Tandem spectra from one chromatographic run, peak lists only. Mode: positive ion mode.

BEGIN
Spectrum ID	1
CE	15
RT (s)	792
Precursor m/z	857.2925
mz | I
---: | ---:
845.0306 | 0.781
830.7161 | 0.667
822.8049 | 0.543
791.4972 | 0.647
790.9899 | 0.752
789.4527 | 0.762
774.4301 | 0.791
685.9152 | 1.000
631.2662 | 0.476
630.3431 | 0.457
529.6660 | 0.971
480.7642 | 0.571
352.1970 | 0.467
341.2637 | 0.571
297.8529 | 0.467
272.1147 | 0.638
261.0963 | 0.600
102.0456 | 0.467
END

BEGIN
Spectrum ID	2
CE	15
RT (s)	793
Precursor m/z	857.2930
mz | I
---: | ---:
855.0250 | 0.184
847.4596 | 0.216
808.9615 | 0.269
762.3762 | 0.284
753.4866 | 0.174
745.4229 | 0.177
709.4380 | 0.144
700.3864 | 0.177
609.0350 | 0.259
600.9913 | 0.214
598.7202 | 0.209
561.2767 | 0.159
386.2649 | 0.142
363.1905 | 0.271
260.1398 | 1.000
179.0994 | 0.144
142.1120 | 0.134
129.0948 | 0.139
END

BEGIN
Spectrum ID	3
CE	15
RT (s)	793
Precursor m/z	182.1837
mz | I
---: | ---:
182.1826 | 0.949
166.1115 | 0.667
115.0166 | 1.000
106.0613 | 0.703
106.0577 | 0.330
82.0579 | 0.661
END

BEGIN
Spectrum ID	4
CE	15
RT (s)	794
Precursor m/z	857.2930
mz | I
---: | ---:
857.2867 | 0.845
854.5275 | 0.412
823.8054 | 0.736
817.7098 | 0.811
815.5281 | 0.439
784.4634 | 0.648
761.7585 | 0.750
708.9308 | 0.615
683.3469 | 0.406
649.2986 | 0.622
647.3494 | 0.466
638.1010 | 0.406
595.6884 | 0.419
582.8537 | 0.642
564.8229 | 1.000
540.5675 | 0.615
278.1850 | 0.487
186.1213 | 0.446
END

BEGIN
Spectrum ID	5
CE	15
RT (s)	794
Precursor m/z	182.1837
mz | I
---: | ---:
165.0959 | 0.794
165.0919 | 0.243
153.0588 | 0.514
140.8799 | 0.514
101.9762 | 1.000
88.9987 | 0.729
59.0637 | 0.703
END

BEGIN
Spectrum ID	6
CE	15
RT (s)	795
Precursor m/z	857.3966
mz | I
---: | ---:
857.3955 | 0.511
851.2903 | 0.308
843.4486 | 0.119
831.1151 | 0.116
753.4818 | 0.116
742.5946 | 0.117
732.8054 | 0.141
700.0898 | 0.167
679.9111 | 0.101
678.6399 | 0.103
661.9218 | 0.100
553.0081 | 0.149
280.3049 | 0.107
270.1856 | 0.125
237.9859 | 0.327
210.2319 | 0.141
115.1266 | 1.000
70.0601 | 0.112
END

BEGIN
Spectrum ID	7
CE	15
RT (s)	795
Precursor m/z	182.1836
mz | I
---: | ---:
176.4576 | 0.109
152.0536 | 0.189
146.5919 | 0.476
141.0625 | 0.109
133.3885 | 1.000
85.7120 | 0.156
END

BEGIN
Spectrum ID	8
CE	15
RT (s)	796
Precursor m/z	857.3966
mz | I
---: | ---:
854.7958 | 0.461
847.4432 | 0.314
838.8332 | 0.387
821.3644 | 0.419
817.8445 | 1.000
726.7822 | 0.361
682.9135 | 0.351
681.3685 | 0.393
679.0688 | 0.461
678.3930 | 0.387
613.8481 | 0.356
576.0435 | 0.335
364.2462 | 0.325
327.2048 | 0.696
284.9512 | 0.298
233.1627 | 0.330
156.1521 | 0.288
114.0489 | 0.414
END

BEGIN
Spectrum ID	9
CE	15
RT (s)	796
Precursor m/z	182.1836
mz | I
---: | ---:
182.1833 | 1.000
166.1181 | 0.348
153.0506 | 0.864
139.0808 | 0.258
136.0780 | 0.667
89.0323 | 0.470
END

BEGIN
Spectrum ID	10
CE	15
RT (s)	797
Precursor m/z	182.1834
mz | I
---: | ---:
159.2442 | 1.000
153.1048 | 0.058
145.8940 | 0.369
142.0460 | 0.100
END

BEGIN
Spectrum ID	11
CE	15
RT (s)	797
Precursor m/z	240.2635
mz | I
---: | ---:
240.2640 | 1.000
223.0835 | 0.140
222.1397 | 0.067
218.1976 | 0.482
183.0955 | 0.081
169.0692 | 0.067
164.9689 | 0.126
155.0273 | 0.118
152.0411 | 0.048
148.1055 | 0.056
131.0668 | 0.081
130.0237 | 0.078
118.0921 | 0.104
99.0822 | 0.160
84.0738 | 0.073
60.0466 | 0.182
59.0160 | 0.048
END

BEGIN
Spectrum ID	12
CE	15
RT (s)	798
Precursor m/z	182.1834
mz | I
---: | ---:
182.1834 | 0.233
137.0970 | 0.063
131.0753 | 0.099
62.8433 | 1.000
END

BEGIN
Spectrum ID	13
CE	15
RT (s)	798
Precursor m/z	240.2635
mz | I
---: | ---:
240.2631 | 1.000
182.1088 | 0.123
164.0958 | 0.069
123.0709 | 0.065
108.0316 | 0.057
84.0706 | 0.188
END

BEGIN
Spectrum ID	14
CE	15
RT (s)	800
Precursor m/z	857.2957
mz | I
---: | ---:
765.8964 | 0.708
758.3098 | 0.577
743.7686 | 0.594
727.4313 | 0.398
725.9495 | 0.447
723.0638 | 0.577
714.6763 | 0.406
686.7342 | 0.902
679.7300 | 1.000
667.8743 | 0.423
662.4097 | 0.480
601.3519 | 0.398
567.3697 | 0.927
550.3069 | 0.423
502.3084 | 0.406
488.6550 | 0.439
146.0830 | 0.358
84.0721 | 0.390
END

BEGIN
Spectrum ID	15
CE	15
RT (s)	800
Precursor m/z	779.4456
mz | I
---: | ---:
749.9390 | 0.267
727.4527 | 0.301
678.3939 | 0.281
595.8018 | 0.442
583.8245 | 0.510
567.3710 | 0.272
541.9838 | 0.417
526.9921 | 0.281
491.7721 | 0.359
489.2416 | 0.243
486.2447 | 0.340
377.4357 | 1.000
374.9929 | 0.520
362.2274 | 0.490
357.1980 | 0.335
297.1517 | 0.228
195.1104 | 0.228
169.0889 | 0.408
END

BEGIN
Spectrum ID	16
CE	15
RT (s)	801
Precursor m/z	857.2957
mz | I
---: | ---:
855.0236 | 0.555
854.8284 | 0.540
831.4662 | 0.584
816.0131 | 0.372
772.9485 | 0.577
771.9528 | 0.387
719.9209 | 0.423
706.8093 | 0.394
699.7458 | 0.496
697.9033 | 0.503
666.7717 | 0.635
610.8459 | 0.540
517.8121 | 1.000
498.2469 | 0.387
497.3475 | 0.445
483.7009 | 0.401
287.1877 | 0.621
100.1055 | 0.372
END

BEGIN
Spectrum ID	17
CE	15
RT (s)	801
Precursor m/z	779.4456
mz | I
---: | ---:
767.9048 | 0.759
753.4933 | 0.609
750.4240 | 0.747
692.2727 | 0.839
678.7426 | 0.816
635.3921 | 0.942
629.4069 | 0.651
576.0914 | 0.896
534.8165 | 0.701
526.9901 | 1.000
521.3347 | 0.609
450.2682 | 0.874
284.1258 | 0.598
262.0976 | 0.621
215.1293 | 0.737
213.1207 | 0.644
207.1075 | 0.931
86.0875 | 0.689
END

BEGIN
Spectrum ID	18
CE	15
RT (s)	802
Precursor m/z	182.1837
mz | I
---: | ---:
182.1829 | 1.000
139.8853 | 0.833
122.0889 | 0.375
121.0691 | 0.292
119.8584 | 0.396
118.9143 | 0.292
83.0789 | 0.667
END

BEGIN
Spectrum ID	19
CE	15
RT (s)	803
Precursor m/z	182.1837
mz | I
---: | ---:
165.0943 | 0.599
156.1121 | 0.879
153.1085 | 1.000
129.0666 | 0.606
108.0706 | 0.576
END

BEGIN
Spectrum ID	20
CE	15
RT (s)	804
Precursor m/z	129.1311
mz | I
---: | ---:
112.1038 | 1.000
111.4915 | 0.246
96.0598 | 0.229
85.1297 | 0.344
51.6521 | 0.246
END

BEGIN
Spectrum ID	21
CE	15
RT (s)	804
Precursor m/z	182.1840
mz | I
---: | ---:
182.1846 | 1.000
167.1095 | 0.387
165.0981 | 0.153
144.1342 | 0.135
140.0832 | 0.315
137.1008 | 0.297
129.0630 | 0.423
109.0682 | 0.270
95.0528 | 0.180
78.0238 | 0.144
END

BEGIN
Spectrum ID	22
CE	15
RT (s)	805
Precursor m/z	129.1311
mz | I
---: | ---:
112.1062 | 0.472
85.3704 | 0.340
81.5255 | 1.000
END

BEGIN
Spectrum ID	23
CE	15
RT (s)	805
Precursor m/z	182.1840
mz | I
---: | ---:
153.1056 | 0.304
149.0286 | 0.710
144.0640 | 1.000
135.0498 | 0.406
124.9396 | 0.333
72.9134 | 0.373
68.8970 | 0.261
END

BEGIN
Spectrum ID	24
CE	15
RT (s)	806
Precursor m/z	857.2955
mz | I
---: | ---:
854.5568 | 0.397
851.7811 | 0.578
851.4332 | 0.775
845.5090 | 0.549
832.9894 | 1.000
820.9690 | 0.353
805.6598 | 0.392
790.5004 | 0.716
749.6697 | 0.436
709.9003 | 0.436
682.6536 | 0.378
650.8959 | 0.456
556.6505 | 0.387
350.1777 | 0.515
138.8780 | 0.363
129.0935 | 0.372
120.0702 | 0.343
84.0368 | 0.446
END

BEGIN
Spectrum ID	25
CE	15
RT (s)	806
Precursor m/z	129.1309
mz | I
---: | ---:
112.1051 | 1.000
END

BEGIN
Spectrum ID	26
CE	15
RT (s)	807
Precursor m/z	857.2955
mz | I
---: | ---:
854.5174 | 0.623
852.1041 | 0.630
820.3458 | 0.863
813.4614 | 0.877
790.4635 | 1.000
784.7968 | 0.555
779.2079 | 0.651
762.1054 | 0.986
761.9035 | 0.514
760.0974 | 0.651
749.4214 | 0.555
714.2630 | 0.808
682.6544 | 0.561
607.7140 | 0.856
526.9869 | 0.548
478.2818 | 0.637
399.0828 | 0.726
84.0758 | 0.561
END

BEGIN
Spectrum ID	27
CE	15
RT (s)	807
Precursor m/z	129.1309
mz | I
---: | ---:
127.0464 | 1.000
END

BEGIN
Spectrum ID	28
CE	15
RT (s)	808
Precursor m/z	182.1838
mz | I
---: | ---:
155.0770 | 0.615
155.0388 | 0.885
108.0730 | 0.769
98.9680 | 1.000
55.0463 | 0.760
END

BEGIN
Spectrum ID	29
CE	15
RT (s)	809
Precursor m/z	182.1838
mz | I
---: | ---:
182.1827 | 0.535
130.0124 | 1.000
108.0726 | 0.171
84.0811 | 0.155
END

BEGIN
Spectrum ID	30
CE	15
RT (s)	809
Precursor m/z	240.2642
mz | I
---: | ---:
240.2617 | 1.000
208.1058 | 0.204
202.9515 | 0.167
184.9425 | 0.278
171.0731 | 0.324
161.0736 | 0.167
END

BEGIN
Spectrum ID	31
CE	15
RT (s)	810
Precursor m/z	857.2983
mz | I
---: | ---:
848.7202 | 0.598
847.9372 | 0.785
834.1254 | 0.331
828.1534 | 1.000
815.3450 | 0.323
814.4308 | 0.407
811.7344 | 0.259
779.9576 | 0.514
672.2811 | 0.462
593.0329 | 0.339
527.5420 | 0.510
510.8421 | 0.275
451.7468 | 0.510
331.8603 | 0.311
302.0124 | 0.287
233.2650 | 0.618
187.1401 | 0.293
129.0936 | 0.390
END

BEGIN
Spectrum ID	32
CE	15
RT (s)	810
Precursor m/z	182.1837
mz | I
---: | ---:
182.1827 | 1.000
170.0915 | 0.666
166.1181 | 0.218
137.1019 | 0.620
101.1001 | 0.585
END

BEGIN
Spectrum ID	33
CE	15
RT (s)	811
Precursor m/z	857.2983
mz | I
---: | ---:
854.2371 | 0.424
848.9016 | 0.242
818.6688 | 0.337
806.7663 | 0.263
779.4449 | 0.269
757.9526 | 0.330
749.5974 | 0.380
731.8593 | 0.377
727.7153 | 0.276
717.0176 | 0.344
716.8435 | 0.269
639.8605 | 0.259
564.3443 | 0.232
507.2886 | 0.333
488.2322 | 0.323
253.1180 | 1.000
129.0920 | 0.251
70.0581 | 0.263
END

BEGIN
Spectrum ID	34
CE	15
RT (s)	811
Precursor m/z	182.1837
mz | I
---: | ---:
182.1833 | 0.392
154.0573 | 0.353
141.9270 | 0.314
106.0563 | 0.510
96.0365 | 0.451
81.0486 | 1.000
END

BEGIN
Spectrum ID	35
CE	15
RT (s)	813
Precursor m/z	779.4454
mz | I
---: | ---:
711.0851 | 0.748
678.3875 | 0.495
639.5523 | 0.677
626.4319 | 0.677
586.4014 | 0.626
569.8287 | 0.626
564.0079 | 0.606
549.8671 | 0.535
539.1088 | 0.667
527.2919 | 0.444
380.2119 | 0.465
340.6944 | 0.788
313.6832 | 0.576
231.1162 | 0.677
213.7968 | 0.576
196.1123 | 0.505
176.0981 | 0.515
129.0957 | 1.000
END

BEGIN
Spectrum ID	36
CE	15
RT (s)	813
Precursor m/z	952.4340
mz | I
---: | ---:
938.8677 | 0.347
884.6221 | 0.360
854.0417 | 0.653
821.1035 | 0.440
781.9858 | 1.000
757.3494 | 0.333
745.3611 | 0.467
726.9362 | 0.440
710.3929 | 0.733
666.9125 | 0.427
620.3585 | 0.440
602.3611 | 0.520
468.2113 | 0.360
464.2894 | 0.433
434.7513 | 0.420
239.1580 | 0.347
224.1514 | 0.373
176.0938 | 0.380
END

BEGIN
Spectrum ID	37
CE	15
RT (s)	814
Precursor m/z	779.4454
mz | I
---: | ---:
773.4865 | 0.616
771.3745 | 0.505
726.4421 | 0.455
724.4455 | 0.788
661.4274 | 0.899
641.3789 | 0.475
635.3857 | 1.000
615.8259 | 0.828
596.4814 | 0.485
575.8422 | 0.535
469.2680 | 0.657
311.3023 | 0.778
297.1481 | 0.505
270.1074 | 0.475
268.1116 | 0.677
130.9012 | 0.455
120.0742 | 0.475
101.0999 | 0.576
END

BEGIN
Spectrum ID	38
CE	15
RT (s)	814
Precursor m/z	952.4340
mz | I
---: | ---:
919.4290 | 0.319
904.5586 | 0.478
876.4924 | 0.333
826.8837 | 0.645
814.3594 | 0.326
805.1917 | 0.304
754.7405 | 1.000
726.4415 | 0.493
712.3544 | 0.870
682.3900 | 0.355
640.8915 | 0.442
486.8242 | 0.413
424.2352 | 0.304
357.0602 | 0.420
260.1104 | 0.626
224.0721 | 0.370
156.1096 | 0.811
86.0851 | 0.340
END

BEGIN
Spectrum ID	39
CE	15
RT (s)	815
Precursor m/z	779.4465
mz | I
---: | ---:
771.8401 | 0.226
763.0961 | 0.118
761.4330 | 0.145
753.9907 | 0.114
716.4280 | 0.154
709.9026 | 0.161
707.4127 | 0.119
654.2670 | 0.119
608.0439 | 0.139
578.3842 | 0.109
522.3134 | 0.181
511.9818 | 0.195
448.8065 | 0.105
321.1906 | 0.109
129.0953 | 0.185
89.9666 | 0.190
84.0350 | 0.105
51.0300 | 1.000
END

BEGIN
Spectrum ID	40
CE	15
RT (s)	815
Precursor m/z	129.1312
mz | I
---: | ---:
61.3189 | 1.000
END

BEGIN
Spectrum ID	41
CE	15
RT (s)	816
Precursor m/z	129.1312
mz | I
---: | ---:
113.0827 | 0.640
84.0739 | 0.453
55.0164 | 1.000
END

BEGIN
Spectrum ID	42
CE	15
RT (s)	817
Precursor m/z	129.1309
mz | I
---: | ---:
115.3267 | 0.220
113.0858 | 0.150
112.2349 | 0.290
112.1054 | 1.000
105.9898 | 0.210
100.6801 | 0.410
98.6899 | 0.169
87.6288 | 0.160
END

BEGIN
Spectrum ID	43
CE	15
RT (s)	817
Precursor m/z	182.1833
mz | I
---: | ---:
164.0186 | 1.000
156.8324 | 0.289
156.1822 | 0.365
147.0395 | 0.558
129.0126 | 0.500
110.0869 | 0.308
106.0552 | 0.497
100.1064 | 0.866
91.0655 | 0.342
83.0788 | 0.539
END

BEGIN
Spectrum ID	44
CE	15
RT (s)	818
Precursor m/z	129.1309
mz | I
---: | ---:
129.1292 | 0.751
112.9789 | 0.632
84.0739 | 1.000
END

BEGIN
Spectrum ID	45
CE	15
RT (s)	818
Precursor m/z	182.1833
mz | I
---: | ---:
168.2026 | 0.301
166.1149 | 1.000
156.1157 | 0.301
109.0655 | 0.301
END

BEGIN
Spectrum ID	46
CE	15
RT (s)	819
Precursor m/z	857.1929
mz | I
---: | ---:
852.2908 | 0.395
851.3548 | 0.847
850.1487 | 0.412
844.4099 | 0.398
841.5993 | 1.000
821.9993 | 0.534
801.2148 | 0.439
799.9485 | 0.353
696.0419 | 0.389
686.3865 | 0.425
679.0666 | 0.615
615.0400 | 0.394
599.6672 | 0.471
563.6780 | 0.480
526.7143 | 0.448
447.2818 | 0.367
247.9530 | 0.833
129.0968 | 0.625
END

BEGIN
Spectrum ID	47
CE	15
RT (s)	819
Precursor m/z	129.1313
mz | I
---: | ---:
112.1016 | 0.556
107.5191 | 1.000
84.0711 | 0.777
END

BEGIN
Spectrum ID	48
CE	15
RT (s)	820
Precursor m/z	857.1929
mz | I
---: | ---:
848.1178 | 0.582
846.9481 | 0.690
819.9336 | 0.538
809.8464 | 0.494
790.0058 | 0.538
784.5731 | 0.677
781.0004 | 0.468
761.5898 | 0.677
756.8320 | 0.671
735.4017 | 0.513
646.1025 | 0.760
643.0490 | 0.589
641.2071 | 0.475
605.7118 | 1.000
596.5664 | 0.595
581.7631 | 0.595
437.9433 | 0.671
229.1117 | 0.532
END

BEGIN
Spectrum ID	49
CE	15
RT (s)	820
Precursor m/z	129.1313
mz | I
---: | ---:
112.1039 | 0.705
59.3820 | 1.000
END

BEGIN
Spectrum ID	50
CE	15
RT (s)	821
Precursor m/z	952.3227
mz | I
---: | ---:
952.3347 | 0.713
949.6873 | 0.405
949.4279 | 0.764
934.2713 | 0.282
933.8190 | 0.248
913.7242 | 0.679
913.5439 | 0.246
905.0811 | 0.354
900.3150 | 0.373
900.0212 | 0.344
891.2312 | 0.639
841.2471 | 1.000
789.9990 | 0.263
645.8304 | 0.238
610.7990 | 0.373
464.0305 | 0.251
424.4498 | 0.436
296.0435 | 0.371
END

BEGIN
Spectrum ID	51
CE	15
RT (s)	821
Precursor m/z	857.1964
mz | I
---: | ---:
857.2080 | 0.177
857.1851 | 0.215
855.4321 | 0.288
854.9252 | 0.342
817.3306 | 0.221
815.4702 | 0.167
813.1190 | 0.267
805.4526 | 0.196
800.4478 | 0.221
792.7859 | 0.157
755.6182 | 0.152
716.2797 | 0.198
700.7618 | 0.180
678.7332 | 0.290
595.2961 | 0.148
496.3231 | 0.152
219.0290 | 1.000
183.1120 | 0.154
END

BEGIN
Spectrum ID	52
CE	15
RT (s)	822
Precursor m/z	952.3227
mz | I
---: | ---:
952.3325 | 0.459
948.8815 | 0.384
948.0308 | 0.622
930.2742 | 0.413
906.9763 | 0.361
880.7062 | 0.500
854.5387 | 0.378
830.8043 | 0.541
807.6666 | 0.401
802.7032 | 0.686
760.8978 | 0.390
756.0660 | 0.477
700.0816 | 0.517
695.8411 | 0.710
641.3834 | 0.524
595.3866 | 0.372
520.3609 | 1.000
130.0425 | 0.430
END

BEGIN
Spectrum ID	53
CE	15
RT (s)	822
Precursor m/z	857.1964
mz | I
---: | ---:
857.1920 | 1.000
852.3079 | 0.779
838.4686 | 0.530
826.9511 | 0.512
826.0890 | 0.392
817.8436 | 0.521
816.4315 | 0.502
794.0819 | 0.373
762.0785 | 0.908
727.2780 | 0.406
726.4482 | 0.401
697.4465 | 0.424
683.1639 | 0.415
678.3973 | 0.415
632.0488 | 0.410
608.6922 | 0.530
495.2523 | 0.659
301.2321 | 0.350
END

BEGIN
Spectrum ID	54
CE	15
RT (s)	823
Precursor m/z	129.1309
mz | I
---: | ---:
112.1039 | 0.446
108.5403 | 1.000
89.6568 | 0.400
84.0729 | 0.723
END

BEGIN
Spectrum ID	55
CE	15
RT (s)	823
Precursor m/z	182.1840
mz | I
---: | ---:
168.0425 | 0.551
139.0712 | 1.000
119.0802 | 0.388
110.0617 | 0.714
83.0769 | 0.449
END

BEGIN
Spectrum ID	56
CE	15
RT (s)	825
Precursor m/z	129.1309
mz | I
---: | ---:
113.1059 | 0.589
112.1062 | 0.464
100.8490 | 0.518
94.0599 | 1.000
END

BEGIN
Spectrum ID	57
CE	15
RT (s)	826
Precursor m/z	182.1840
mz | I
---: | ---:
182.1827 | 0.874
137.0971 | 1.000
109.0564 | 0.961
END

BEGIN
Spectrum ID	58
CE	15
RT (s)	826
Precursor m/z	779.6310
mz | I
---: | ---:
774.7230 | 0.992
725.9520 | 0.702
722.5349 | 0.875
716.9758 | 0.900
713.3754 | 0.601
682.8969 | 1.000
680.0197 | 0.617
661.9243 | 0.742
652.4122 | 0.648
630.3440 | 0.867
478.2853 | 0.633
477.4910 | 0.843
455.1978 | 0.625
368.2271 | 0.578
180.1117 | 0.727
151.1459 | 0.703
129.0946 | 0.578
84.0731 | 0.766
END

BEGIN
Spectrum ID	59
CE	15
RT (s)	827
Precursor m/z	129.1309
mz | I
---: | ---:
112.1079 | 0.939
73.5514 | 0.576
64.4626 | 1.000
END

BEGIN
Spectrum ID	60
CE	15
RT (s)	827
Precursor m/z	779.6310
mz | I
---: | ---:
773.2820 | 0.228
764.5784 | 0.498
762.2665 | 0.432
736.7913 | 0.328
722.4451 | 0.274
707.2394 | 0.680
632.0302 | 0.247
625.8790 | 0.309
570.2825 | 0.212
552.9828 | 1.000
549.6989 | 0.228
498.2722 | 0.220
493.2735 | 0.205
492.2423 | 0.340
402.7620 | 0.363
157.0914 | 0.235
104.0439 | 0.301
91.0468 | 0.220
END

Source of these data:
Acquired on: Waters SYNAPT G2-S
